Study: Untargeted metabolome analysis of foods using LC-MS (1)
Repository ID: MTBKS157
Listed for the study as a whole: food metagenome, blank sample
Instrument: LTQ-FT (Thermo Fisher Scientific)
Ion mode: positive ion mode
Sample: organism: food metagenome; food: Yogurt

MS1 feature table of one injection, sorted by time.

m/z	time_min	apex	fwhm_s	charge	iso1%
517.717	47.95	3.1e5	33	-	-
967.787	47.95	3.0e5	19	-	-
1147.113	47.95	2.9e5	28	-	-
612.644	47.95	2.8e5	28	-	-
677.016	47.95	2.5e5	24	-	-
1120.604	47.95	2.3e5	33	-	-
560.319	47.95	2.2e5	33	-	-
562.070	47.95	2.2e5	28	-	-
563.833	47.95	1.8e5	24	-	-
1110.580	47.95	1.7e5	28	-	-
481.131	47.95	1.6e5	42	-	-
675.742	47.95	1.6e5	42	-	-
845.074	47.95	1.6e5	37	-	-
610.566	47.95	1.6e5	42	-	-
483.069	47.95	1.4e5	24	-	-
614.738	48.01	2.7e5	52	-	-
747.083	48.01	1.7e5	37	-	-
561.632	48.01	1.0e5	62	-	-
825.648	48.18	2.9e5	14	-	-
1042.551	48.26	2.4e5	20	-	-
986.376	48.34	1.1e5	53	-	-
673.213	48.34	7.7e4	20	-	-
1380.913	48.42	7.1e4	24	-	-
929.492	48.51	8.2e4	18	-	-
929.096	48.59	2.0e5	18	-	-
928.894	48.59	1.9e5	13	-	-
928.694	48.59	1.6e5	23	1	31
1056.915	48.59	1.2e5	18	-	-
1016.278	48.65	2.7e5	18	-	-
626.356	48.65	1.4e5	28	-	-
971.028	48.73	1.3e5	19	-	-
1073.019	48.81	2.5e5	29	-	-
954.907	48.81	1.5e5	29	-	-
955.113	48.81	1.5e5	24	-	-
1016.548	48.81	1.1e5	28	-	-
747.087	48.81	1.1e5	62	-	-
561.193	48.81	9.5e4	87	-	-
954.714	48.81	9.3e4	33	-	-
518.840	48.81	8.7e4	53	-	-
839.156	48.81	6.3e4	39	-	-
628.342	48.89	1.9e5	25	-	-
992.934	48.89	1.7e5	25	-	-
683.360	48.89	1.3e5	28	-	-
962.238	48.89	1.1e5	54	-	-
516.971	48.89	1.0e5	95	-	-
1120.594	48.89	9.9e4	77	-	-
997.343	48.89	8.3e4	29	-	-
673.224	48.89	7.5e4	20	-	-
563.832	48.89	7.3e4	92	-	-
954.496	48.98	8.4e4	33	-	-
562.513	48.98	4.0e4	29	-	-
911.287	49.06	3.2e5	19	-	-
1080.732	49.06	2.8e5	44	-	-
911.087	49.06	1.1e5	19	-	-
1082.087	49.30	3.2e5	20	-	-
1081.837	49.30	2.8e5	20	-	-
842.465	49.30	2.4e5	21	-	-
967.420	49.30	1.1e5	43	-	-
842.716	49.38	2.7e5	25	-	-
1059.812	49.38	2.5e5	21	-	-
1022.579	49.38	1.6e5	25	1	56
848.453	49.38	1.3e5	21	-	-
1001.884	49.38	9.2e4	24	-	-
502.210	49.38	6.1e4	34	-	-
1013.547	49.47	1.5e5	19	-	-
1001.546	49.47	1.2e5	19	-	-
1125.862	49.47	5.9e4	48	-	-
830.470	49.55	3.0e5	14	-	-
809.967	49.62	2.1e5	23	2	88
477.610	49.70	1.9e5	19	-	-
955.118	49.70	1.9e5	29	-	-
859.135	49.70	1.1e5	23	3	184
962.493	49.70	1.1e5	28	-	-
1168.650	49.70	9.3e4	38	-	-
899.993	49.78	2.4e5	19	2	91
1124.113	49.78	1.9e5	24	-	-
594.448	49.78	1.6e5	19	-	-
955.319	49.78	1.3e5	19	-	-
594.997	49.78	1.2e5	19	-	-
955.521	49.78	9.8e4	19	-	-
962.694	49.78	9.1e4	19	-	-
1062.564	49.78	7.9e4	29	-	-
714.365	49.78	7.5e4	19	3	80
594.936	49.78	7.3e4	19	-	-
847.069	49.78	4.5e4	29	-	-
1175.151	49.86	9.0e4	29	2	143
1027.554	49.94	3.2e5	20	2	93
532.280	49.94	1.1e5	34	2	47
1176.642	49.94	2.9e4	39	-	-
1028.305	50.02	2.2e5	19	-	-
721.056	50.02	1.5e5	15	3	79
1073.601	50.02	1.0e5	30	-	-
1022.575	50.18	2.7e5	20	3	170
1295.034	50.18	1.9e5	30	-	-
980.505	50.18	1.1e5	15	-	-
963.536	50.18	4.3e4	34	-	-
752.940	50.36	7.0e4	22	2	69
1090.809	50.45	1.3e5	21	2	196
762.428	50.45	4.6e4	19	-	-
1082.091	50.51	1.6e5	28	-	-
1087.316	50.51	1.3e5	17	-	-
1053.141	50.60	6.9e4	32	-	-
391.283	50.60	3.8e4	94	-	-
814.045	50.65	1.3e5	13	-	-
1032.535	50.65	6.1e4	33	-	-
1025.564	50.65	5.4e4	16	-	-
677.016	50.65	4.8e4	55	-	-
518.462	50.65	4.1e4	18	-	-
1026.290	50.70	3.1e5	20	2	113
1027.045	50.70	2.8e5	16	-	-
1021.811	50.70	2.6e5	16	-	-
1022.794	50.70	2.0e5	16	1	27
1029.783	50.70	1.9e5	13	-	-
1026.044	50.70	1.8e5	20	-	-
813.643	50.70	1.6e5	13	-	-
677.539	50.70	1.5e5	16	1	30
1022.546	50.70	1.4e5	16	2	129
813.846	50.70	1.4e5	16	-	-
452.153	50.70	1.3e5	16	-	-
678.371	50.70	1.2e5	16	-	-
451.709	50.70	9.8e4	16	-	-
964.824	50.70	9.7e4	83	-	-
824.628	50.70	9.2e4	13	-	-
612.641	50.70	9.1e4	13	-	-
962.234	50.70	8.5e4	30	-	-
562.950	50.70	8.2e4	55	-	-
556.304	50.70	8.1e4	20	2	93
967.417	50.70	6.3e4	21	-	-
1127.603	50.70	6.0e4	22	-	-
1120.623	50.70	6.0e4	48	-	-
519.210	50.70	6.0e4	20	-	-
748.636	50.70	5.6e4	59	-	-
452.264	50.70	5.3e4	16	-	-
825.035	50.70	5.0e4	20	-	-
1025.807	50.70	4.1e4	20	-	-
1054.957	50.70	3.8e4	17	-	-
1016.217	50.70	2.5e4	16	-	-
1020.806	50.75	1.6e5	21	-	-
613.822	50.75	9.2e4	36	-	-
562.071	50.75	7.2e4	29	-	-
813.447	50.75	6.7e4	16	-	-
1381.021	50.75	5.8e4	25	-	-
995.043	50.75	4.0e4	14	-	-
1027.798	50.80	9.4e4	20	2	96
963.524	50.86	3.2e4	17	-	-
1006.051	50.93	2.3e4	19	-	-
1311.671	50.99	8.6e4	12	-	-
984.012	50.99	8.1e4	18	-	-
1130.618	50.99	6.4e4	20	2	153
754.085	50.99	5.1e4	16	3	135
1073.814	51.05	2.8e4	20	-	-
1139.639	51.05	2.7e4	21	-	-
1118.350	51.13	9.0e4	17	-	-
1008.528	51.13	6.7e4	22	-	-
1003.544	51.13	3.9e4	18	-	-
963.297	51.13	2.1e4	89	-	-
266.234	51.13	9.2e3	26	-	-
1001.222	51.19	1.3e5	22	3	169
1493.317	51.19	1.3e5	18	-	-
1493.821	51.19	1.1e5	18	-	-
1078.077	51.19	9.8e4	18	2	68
1078.329	51.19	9.2e4	18	-	-
1060.583	51.19	7.2e4	22	2	98
1013.857	51.19	6.3e4	18	3	137
1061.334	51.19	4.1e4	18	-	-
1167.136	51.19	3.5e4	31	-	-
818.806	51.19	2.4e4	32	-	-
1113.641	51.28	8.3e4	18	2	118
742.762	51.28	7.8e4	18	3	126
1012.802	51.28	6.0e4	18	-	-
1069.805	51.28	5.6e4	26	-	-
1012.548	51.28	5.5e4	18	2	100
1069.556	51.28	3.7e4	18	-	-
778.760	51.28	3.6e4	22	-	-
198.185	51.28	1.2e4	34	-	-
1055.821	51.35	2.7e5	19	-	-
1252.689	51.42	6.1e4	19	-	-
927.156	51.51	1.4e5	19	3	178
926.189	51.51	9.5e4	24	-	-
1379.771	51.59	1.7e5	19	2	174
1381.291	51.59	1.5e5	24	-	-
1288.716	51.59	1.4e5	24	2	150
963.543	51.59	3.4e4	76	-	-
750.201	51.67	8.9e4	45	-	-
847.059	51.67	5.6e4	40	-	-
1125.865	51.67	4.1e4	29	-	-
595.821	51.75	3.2e5	24	2	39
596.072	51.75	2.7e5	24	-	-
591.828	51.75	2.4e5	19	-	-
595.571	51.75	2.2e5	24	-	-
788.769	51.75	2.2e5	24	-	-
794.764	51.75	2.1e5	24	-	-
1174.665	51.75	2.0e5	19	2	74
1182.146	51.75	1.7e5	35	-	-
793.424	51.75	1.5e5	19	-	-
962.238	51.75	1.3e5	49	-	-
591.581	51.75	1.2e5	24	2	110
612.642	51.75	1.2e5	34	-	-
784.110	51.75	1.1e5	19	-	-
562.949	51.75	1.1e5	34	-	-
